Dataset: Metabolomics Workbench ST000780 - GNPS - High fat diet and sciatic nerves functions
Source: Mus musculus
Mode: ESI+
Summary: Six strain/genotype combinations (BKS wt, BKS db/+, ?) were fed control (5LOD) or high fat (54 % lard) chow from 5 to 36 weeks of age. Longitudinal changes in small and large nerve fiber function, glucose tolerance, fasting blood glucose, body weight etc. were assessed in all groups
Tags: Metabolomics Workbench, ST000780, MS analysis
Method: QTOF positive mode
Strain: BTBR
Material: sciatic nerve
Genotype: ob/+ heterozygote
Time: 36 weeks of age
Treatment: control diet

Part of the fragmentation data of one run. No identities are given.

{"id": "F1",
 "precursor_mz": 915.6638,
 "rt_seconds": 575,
 "mz": [116.9677,195.0360,277.2176,339.2937,569.4524,576.5161,578.5358,592.5023,597.4852,598.4809,598.5019,599.4957,600.5073,601.5115,601.5343,602.5217,603.5276,604.5405,614.4801,615.4963,616.5016,617.5161,618.5165,624.4897,644.5369,647.5555,721.5988,769.6269,770.5883,815.5775,828.5773,833.6486,855.5466,880.7473,898.7558,915.6653],
 "height": [6,96,5,2,2,2,2,2,4,3,3,3,5,8,5,35,15,17,3,36,68,15,25,3,2,2,2,2,2,3,3,2,2,23,60,100]}

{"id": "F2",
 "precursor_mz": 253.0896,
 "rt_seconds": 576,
 "mz": [59.0635,88.9378,114.9532,116.9688,134.9786,152.9909,195.0371,253.0911],
 "height": [44,3,3,78,7,3,100,10]}

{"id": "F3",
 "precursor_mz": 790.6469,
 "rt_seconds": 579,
 "mz": [237.2220,263.2379,311.2580,491.4097,493.4247,517.4250,519.4393,521.4565,545.4565,547.4709,549.4865,573.4870,575.5026,601.5187,603.5336,605.5499,755.6537,773.6651,788.1541],
 "height": [3,3,3,25,44,5,100,4,22,73,3,36,17,13,3,7,2,15,3]}

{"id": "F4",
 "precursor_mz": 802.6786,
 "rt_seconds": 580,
 "mz": [184.0737,264.2701,339.2911,366.3749,493.4261,502.4971,503.4089,505.4230,507.4443,517.4177,519.4369,531.4411,533.4540,535.4743,543.4472,545.4584,547.4728,557.4561,559.4733,561.4808,561.5048,563.5008,573.4863,575.5024,587.5016,601.5199,603.5340,604.5955,622.6093,640.6226,661.6101,687.6274,784.6612,784.7525,785.6689,802.6888],
 "height": [6,2,2,2,2,1,4,6,1,1,4,6,1,2,1,3,6,1,1,2,1,1,6,5,2,13,1,1,6,7,7,14,5,8,3,100]}

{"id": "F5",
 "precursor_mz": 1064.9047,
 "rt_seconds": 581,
 "mz": [239.2381,264.2690,383.2799,401.2899,427.3056,602.5852,620.5976,628.6013,638.6073,646.6111,664.6268,870.6945,1029.8868,1046.8928,1047.8978,1064.8989],
 "height": [4,2,5,9,6,3,11,8,9,24,6,6,18,100,10,84]}

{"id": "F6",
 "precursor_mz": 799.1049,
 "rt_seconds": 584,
 "mz": [217.0187,393.0359,411.0474,605.0729,799.1020],
 "height": [58,3,100,30,14]}

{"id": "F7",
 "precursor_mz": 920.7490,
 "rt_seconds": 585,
 "mz": [262.2306,339.2947,465.3632,467.3730,477.3970,479.4148,491.3748,493.3907,501.3940,503.4120,573.4968,574.4999,575.5055,577.5171,601.5179,603.5338,604.5364,605.5464,619.5278,620.5341,621.5349,631.5679,651.5421,720.6068,735.6359,737.6553,757.6364,763.6285,764.6450,774.6724,775.6669,777.6735,807.6654,885.7997,903.7979,920.7561],
 "height": [1,1,3,5,2,1,6,4,2,2,1,1,13,2,6,29,2,6,1,3,4,2,2,2,5,1,3,2,5,1,5,1,1,11,4,100]}

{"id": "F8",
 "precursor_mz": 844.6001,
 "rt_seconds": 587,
 "mz": [184.0739,237.2229,261.2212,262.2240,263.2345,311.2585,312.2614,543.4411,544.4459,545.4545,546.4608,547.4688,548.4765,549.4799,571.4721,572.4761,573.4810,574.4902,575.4949,597.4865,598.4918,599.4987,600.5072,601.5090,659.5941,809.6920,827.7048,842.0166,844.6124],
 "height": [15,2,6,5,2,3,2,2,5,16,28,53,52,50,25,80,100,11,15,3,8,14,13,18,3,12,62,3,2]}

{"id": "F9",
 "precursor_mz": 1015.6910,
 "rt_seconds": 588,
 "mz": [267.2676,313.2722,401.2882,411.3094,412.3107,429.3219,430.3240,821.6614,872.7036,1015.6923],
 "height": [4,2,2,3,2,14,8,100,2,20]}

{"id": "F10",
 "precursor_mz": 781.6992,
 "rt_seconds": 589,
 "mz": [59.0626,183.1749,223.0462,224.0495,389.3003,390.3040,463.2773,467.4087,475.3326,476.3239,493.4213,493.4421,495.4411,495.4656,508.4432,509.4508,510.4505,521.4597,523.4763,534.4524,536.4903,549.4865,564.4871,577.5215,598.5268,598.5704,606.5593,661.6215,683.6058,683.6168,722.5430,728.6016,746.6128,746.6354,764.6352,781.6968],
 "height": [9,1,1,1,2,1,1,2,1,2,4,5,7,1,2,3,1,14,4,1,1,10,1,3,2,1,1,3,1,2,3,2,3,5,2,100]}

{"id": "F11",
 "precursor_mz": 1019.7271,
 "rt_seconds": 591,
 "mz": [116.9689,195.0363,825.6833,1019.7241],
 "height": [6,100,4,87]}

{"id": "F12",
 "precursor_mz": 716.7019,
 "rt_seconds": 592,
 "mz": [59.0624,122.0824,149.1355,167.1971,195.0305,264.2684,339.2843,356.9844,369.3424,522.5322,575.5170,575.5458,601.5210,609.2595,681.5998,698.5556,699.3392,699.5893,699.6079,699.6237,716.7019],
 "height": [17,3,2,4,2,7,23,8,1,5,5,3,19,12,4,5,2,4,5,2,100]}

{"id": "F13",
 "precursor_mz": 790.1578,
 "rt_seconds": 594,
 "mz": [184.0742,185.0781,247.2480,545.4511,605.5492,675.6385],
 "height": [28,4,2,2,100,3]}

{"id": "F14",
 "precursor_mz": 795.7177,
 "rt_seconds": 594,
 "mz": [493.4265,494.4278,495.4333,496.4379,497.4477,498.4481,519.4424,520.4418,521.4484,522.4570,523.4628,524.4653,547.4707,548.4762,549.4790,550.4834,551.4931,552.4955,576.5077,577.5113,578.5117,579.5266,580.5291,605.5428,606.5405,778.6904,793.1649,795.7166],
 "height": [1,3,5,6,3,2,1,5,14,24,29,24,2,8,17,19,9,8,2,5,6,1,1,1,1,2,1,100]}

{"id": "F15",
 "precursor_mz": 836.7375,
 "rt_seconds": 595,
 "mz": [59.0629,60.0659,88.0762,449.0299,519.4260,519.4582,521.4614,522.4653,533.7291,547.4682,549.4841,551.4922,563.4547,565.5396,569.4575,573.4791,577.5240,577.5630,579.5522,595.4470,603.5798,605.5464,651.5244,652.6226,653.6235,689.6366,775.6750,777.6022,778.7104,819.7071,819.7596,823.6749,836.7294],
 "height": [5,2,1,1,1,1,2,1,1,6,6,1,2,3,6,1,11,1,1,2,1,4,1,2,2,1,1,2,1,1,1,33,100]}

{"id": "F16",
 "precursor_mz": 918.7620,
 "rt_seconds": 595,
 "mz": [118.0868,263.2375,293.2271,311.2396,311.2601,337.2750,339.2923,477.3961,493.3926,571.4746,573.4877,575.5021,591.5051,597.4943,599.5057,601.5201,603.5351,605.5471,617.5133,619.5301,621.4871,623.5026,631.5602,645.5383,647.5081,689.6365,874.6989,883.7736,901.7590,915.7715,918.7597],
 "height": [1,1,1,1,1,1,1,2,2,1,25,1,1,4,2,6,13,1,2,21,5,1,1,1,7,1,1,3,11,1,100]}

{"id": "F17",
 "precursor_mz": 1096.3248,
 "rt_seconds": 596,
 "mz": [59.0623,195.0380,264.2672,279.0943,427.3150,586.5901,588.5991,604.6038,612.5953,614.6001,616.5975,617.6021,630.6208,634.6146,900.7374,901.7377,902.7118,902.7437,1030.9108,1048.8866,1048.9266,1060.9034,1061.9075,1061.9542,1077.9053,1077.9456,1078.9185,1079.8948,1079.9349,1096.3201],
 "height": [2,3,9,2,2,4,2,7,4,2,11,4,3,9,4,14,4,16,17,3,3,100,18,3,5,5,38,2,4,70]}

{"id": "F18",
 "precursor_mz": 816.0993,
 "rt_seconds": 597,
 "mz": [184.0731,549.4931,551.4987,604.0403,653.6564,797.6861],
 "height": [100,8,2,3,2,5]}

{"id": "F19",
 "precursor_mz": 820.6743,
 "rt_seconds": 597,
 "mz": [237.2210,238.2247,519.4412,520.4450,521.4515,522.4592,523.4627,545.4578,546.4604,547.4713,548.4747,549.4776,550.4888,551.4954,573.4888,574.4926,575.4960,576.5074,577.5106,602.5229,603.5276,785.6902,803.7043,818.1006],
 "height": [3,2,6,17,28,34,33,3,10,49,99,100,3,3,9,32,44,20,27,4,7,3,19,4]}

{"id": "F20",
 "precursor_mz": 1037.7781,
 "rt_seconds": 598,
 "mz": [195.0361,237.0825,264.2703,265.2726,601.6118,618.6213,619.6216,1019.9049],
 "height": [3,19,4,2,4,4,6,100]}

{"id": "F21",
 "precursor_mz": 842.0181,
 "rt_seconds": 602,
 "mz": [184.0718,545.4639,547.4731,561.4774,566.5167,569.4693,573.5034,575.5077,630.0209,742.9991,824.7804,833.5096,842.0254],
 "height": [100,43,9,19,5,22,19,34,10,55,6,6,26]}

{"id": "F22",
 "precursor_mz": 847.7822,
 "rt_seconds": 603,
 "mz": [59.0626,184.0755,237.2223,262.2260,263.2349,264.2400,546.4605,547.4661,548.4759,549.4835,550.4883,551.4946,552.4987,571.4764,572.4734,573.4855,574.4920,575.4963,576.5003,577.5105,578.5159,600.5134,601.5126,602.5183,603.5287,604.5287,662.6144,812.7178,830.7277,845.0380],
 "height": [3,2,2,3,3,2,8,22,42,62,66,25,17,2,12,39,80,100,98,11,11,5,14,20,7,9,14,8,62,4]}

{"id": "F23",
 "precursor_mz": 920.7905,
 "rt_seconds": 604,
 "mz": [203.1787,269.2267,285.2214,287.2370,311.2492,337.2760,339.2891,573.4875,575.5045,597.4875,599.5041,601.5197,605.5491,619.5304,621.4880,623.5039,625.5205,647.5011,649.5204,838.6962,885.7319,903.7422,917.8117],
 "height": [4,5,3,6,3,9,6,20,21,10,100,42,2,4,26,47,13,2,12,2,5,51,3]}

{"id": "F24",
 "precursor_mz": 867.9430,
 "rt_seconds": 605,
 "mz": [88.0774,89.0786,184.0889,526.3284,551.4988,563.7988,564.7773,564.8091,565.8125,568.5165,578.5159,578.5481,579.5262,580.5238,594.5013,594.5460,611.8824,684.5824,684.6011,790.5598,799.7111,807.6070,808.5619,808.5901,808.6321,832.7305,835.7225,850.7242,850.8065,853.6947,853.7186],
 "height": [15,19,9,10,20,100,15,21,39,15,39,16,16,10,71,11,16,17,17,18,24,86,18,46,31,6,19,57,32,6,19]}

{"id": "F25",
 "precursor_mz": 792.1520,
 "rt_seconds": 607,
 "mz": [83.0895,168.1619,175.1409,184.0719,195.0343,211.2047,264.2735,493.4316,495.4409,495.4585,521.4544,523.4686,523.4960,547.4758,549.4900,551.5012,605.5331,605.5800,606.5483,606.5813,607.5419,607.5636,607.5817,612.5862,630.6069,676.6389,774.7612,774.8024],
 "height": [7,5,7,29,5,16,12,21,90,19,19,68,4,29,40,35,19,14,100,23,28,19,27,9,14,20,21,16]}

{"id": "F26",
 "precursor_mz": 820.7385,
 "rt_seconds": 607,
 "mz": [121.1015,135.1167,211.2058,219.2107,237.2211,239.2368,265.2526,311.2582,313.2737,521.4526,523.4724,545.7217,547.4682,549.0045,549.4834,550.4708,550.4962,550.8231,551.0228,551.2063,551.3797,551.5628,575.4991,577.5161,603.5330,785.6983,803.7102,818.1070,820.7326],
 "height": [2,3,2,3,9,4,4,5,3,73,15,2,87,2,100,7,2,7,10,7,7,3,76,23,11,2,21,7,41]}

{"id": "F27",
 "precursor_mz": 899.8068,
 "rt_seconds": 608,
 "mz": [59.0619,262.2254,263.2361,264.2429,338.2771,339.2866,574.4891,576.5039,597.4874,598.4880,599.4992,600.5049,601.5132,602.5182,603.5258,604.5294,627.5247,628.5344,864.7463,881.7579,882.7586],
 "height": [4,2,4,3,2,3,2,3,5,19,47,77,83,100,34,27,3,3,9,4,99]}

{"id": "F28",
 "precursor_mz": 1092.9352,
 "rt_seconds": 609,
 "mz": [264.2683,630.6204,632.6369,648.6306,1074.9285,1092.9302],
 "height": [4,16,3,14,100,57]}

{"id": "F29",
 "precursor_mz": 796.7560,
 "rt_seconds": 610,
 "mz": [239.2384,495.4401,496.4429,497.4463,521.4556,522.4599,523.4645,524.4751,525.4786,549.4882,550.4914,551.4960,552.5076,553.5105,578.5235,579.5265,779.6975],
 "height": [2,5,12,10,25,80,100,52,58,15,65,78,10,10,7,13,2]}

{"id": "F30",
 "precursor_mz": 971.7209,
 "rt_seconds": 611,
 "mz": [116.9719,143.1188,195.0362,547.4753,573.4832,575.4995,622.2976,625.5215,825.6893,846.5381,846.5693,872.6880,872.7217,876.5920,906.6425,911.7192,911.7665,936.6764,954.6420,971.7231],
 "height": [4,3,100,2,3,4,4,4,2,5,2,6,5,4,4,19,3,6,2,85]}

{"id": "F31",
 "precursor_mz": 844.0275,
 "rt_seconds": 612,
 "mz": [93.0683,184.0725,523.4655,545.4645,547.4792,571.4433,572.4930,573.4809,575.5013,577.5070,577.5300,659.5909,662.6531,825.7102,826.6940],
 "height": [5,100,6,6,15,4,4,20,20,22,10,16,7,5,8]}

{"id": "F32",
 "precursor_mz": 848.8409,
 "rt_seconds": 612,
 "mz": [237.2218,238.2253,263.2376,264.2406,265.2507,312.2620,313.2719,547.4721,548.4749,549.4789,550.4896,551.4932,573.4880,574.4905,575.4957,576.5039,577.5071,579.5236,601.5188,602.5228,603.5256,604.5367,605.5417,813.7248,831.7348,846.0402],
 "height": [3,3,3,3,2,2,2,25,63,69,58,57,20,62,84,98,100,2,4,18,25,4,5,5,32,6]}

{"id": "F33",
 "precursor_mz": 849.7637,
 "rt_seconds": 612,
 "mz": [547.4720,548.4766,549.4805,550.4872,551.4949,552.4979,573.4883,574.4918,575.4975,576.5037,577.5101,578.5133,602.5208,603.5254,604.5294,605.5422,606.5458,814.7263,832.7369,847.0382,849.7612],
 "height": [5,20,37,41,34,24,4,18,44,66,75,65,4,9,10,2,2,2,15,3,100]}

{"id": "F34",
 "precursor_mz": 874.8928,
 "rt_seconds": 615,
 "mz": [237.2220,245.2267,263.2379,264.2414,265.2513,266.2567,311.2593,312.2628,337.2747,338.2771,339.2884,340.2939,573.4874,574.4895,575.4938,576.5037,577.5072,578.5215,579.5238,599.5030,600.5061,601.5119,602.5202,603.5232,604.5382,605.5400,689.6438,839.7379,856.7466,857.7473,871.9690],
 "height": [2,2,7,5,4,2,2,2,2,2,3,3,39,87,100,94,94,12,12,13,44,70,86,93,4,4,6,12,3,76,8]}

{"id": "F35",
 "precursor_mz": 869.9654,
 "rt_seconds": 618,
 "mz": [153.1314,163.1461,184.0732,208.0002,237.2215,245.2268,247.2338,251.2413,263.2365,265.2520,325.2607,339.2881,543.4708,547.4711,547.4824,549.4877,561.4880,563.5045,573.4879,575.4999,575.5377,577.5065,587.5018,589.5146,599.4931,601.5146,603.5154,603.5384,603.5574,615.5348,662.6089,684.6155,685.5944,852.7101,852.8185,860.7729],
 "height": [5,2,10,3,6,6,6,3,2,5,5,3,3,2,4,4,87,76,31,85,3,5,36,100,5,50,3,6,3,2,6,2,7,3,3,5]}

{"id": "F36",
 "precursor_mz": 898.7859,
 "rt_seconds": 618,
 "mz": [135.1170,245.2264,261.2216,263.2369,265.2526,317.2476,319.2626,337.2739,339.2894,525.4652,543.4742,573.4852,575.5018,597.5856,599.4982,600.5319,601.1061,601.5134,602.5530,602.9194,603.1247,603.3195,603.5288,615.5178,617.5117,625.5163,627.5330,769.6373,783.6539,863.7454,881.7521,895.9030,898.7777],
 "height": [2,4,9,12,7,3,3,7,10,4,3,3,9,3,100,2,5,98,5,4,7,3,37,2,3,3,9,2,2,19,90,8,57]}

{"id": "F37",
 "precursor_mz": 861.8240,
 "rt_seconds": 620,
 "mz": [263.2367,265.2523,339.2899,547.4694,548.4734,561.4868,562.4890,563.5018,564.5047,573.4875,574.4903,575.5021,576.5045,577.5168,578.5215,587.5027,588.5054,589.5176,590.5198,601.5180,602.5216,603.5328,604.5363,616.5355,826.7322,844.7449,859.0023],
 "height": [4,2,2,4,7,59,93,46,77,12,23,58,100,3,6,29,60,47,88,21,47,3,8,3,5,30,5]}

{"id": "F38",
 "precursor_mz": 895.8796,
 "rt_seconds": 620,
 "mz": [88.0774,184.0706,326.2771,547.4758,548.4717,550.4987,551.4958,552.5034,560.6810,561.4866,562.4883,563.4998,564.5006,573.4800,573.4966,574.4985,575.5001,576.5084,577.5169,578.5162,587.4981,588.4973,589.5135,590.5197,601.5169,602.5236,603.5433,604.5447,712.6031,712.6254,712.6635,827.7078,836.6057,848.6661,860.7336,895.8809],
 "height": [17,7,5,8,14,6,11,9,6,54,69,49,72,11,5,34,65,100,5,5,38,52,55,90,30,54,11,15,6,17,7,20,28,4,4,6]}

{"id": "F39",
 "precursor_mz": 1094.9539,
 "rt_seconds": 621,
 "mz": [237.0844,264.2666,630.6171,648.6326,794.6903,795.6912,896.8750,900.7427,914.8905,1076.9384,1077.9417,1094.9529],
 "height": [3,4,10,6,5,13,3,18,12,100,6,33]}

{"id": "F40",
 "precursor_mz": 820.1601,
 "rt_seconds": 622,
 "mz": [121.1085,184.0742,184.0803,185.0788,195.0428,521.4419,521.4639,522.4689,523.4672,547.4697,547.4883,547.5546,548.4825,549.4918,551.4933,575.5093,577.5076,634.5764,787.1207],
 "height": [5,6,4,4,11,5,15,7,11,49,10,7,30,100,5,9,30,3,9]}
